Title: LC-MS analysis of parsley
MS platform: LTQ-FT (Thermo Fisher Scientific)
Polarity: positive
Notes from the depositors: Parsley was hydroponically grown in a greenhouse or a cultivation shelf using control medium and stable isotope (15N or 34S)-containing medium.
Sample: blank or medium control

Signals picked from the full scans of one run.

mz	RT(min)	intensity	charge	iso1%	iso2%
691.1070	9.50	7.0e3	-	-	-
502.6268	9.50	4.8e3	-	-	-
614.3221	9.54	8.3e3	-	-	-
614.3162	9.58	7.9e3	-	-	-
552.8811	9.62	6.6e3	-	-	-
502.6306	9.74	5.1e3	-	-	-
691.1350	9.89	6.2e3	-	-	-
614.3446	9.93	7.4e3	-	-	-
502.6466	9.93	4.0e3	-	-	-
552.9236	10.13	6.2e3	-	-	-
691.1496	10.13	6.1e3	-	-	-
502.6580	10.17	4.0e3	-	-	-
391.2839	10.21	5.2e3	-	-	-
552.9126	10.32	6.7e3	-	-	-
691.1413	10.32	5.3e3	-	-	-
198.1850	10.41	4.0e3	-	-	-
614.3498	10.45	6.2e3	-	-	-
552.8932	10.45	4.7e3	-	-	-
552.8982	10.65	6.0e3	-	-	-
502.6303	10.65	4.1e3	-	-	-
691.1023	10.69	6.1e3	-	-	-
552.8898	10.77	6.2e3	-	-	-
614.3098	10.89	7.3e3	-	-	-
552.8725	10.89	6.2e3	-	-	-
691.0900	10.89	5.8e3	-	-	-
502.6172	10.89	4.2e3	-	-	-
614.2851	10.96	1.0e4	-	-	-
552.8592	10.96	8.9e3	-	-	-
789.7953	10.96	4.8e3	-	-	-
198.1851	10.96	4.5e3	-	-	-
394.9029	10.96	4.0e3	-	-	-
552.8816	11.04	6.3e3	-	-	-
502.6252	11.04	4.3e3	-	-	-
614.3288	11.20	6.5e3	-	-	-
552.8978	11.20	5.7e3	-	-	-
691.1147	11.20	5.5e3	-	-	-
502.6422	11.24	4.1e3	-	-	-
552.9064	11.32	6.3e3	-	-	-
691.1270	11.32	5.8e3	-	-	-
614.3449	11.48	6.6e3	-	-	-
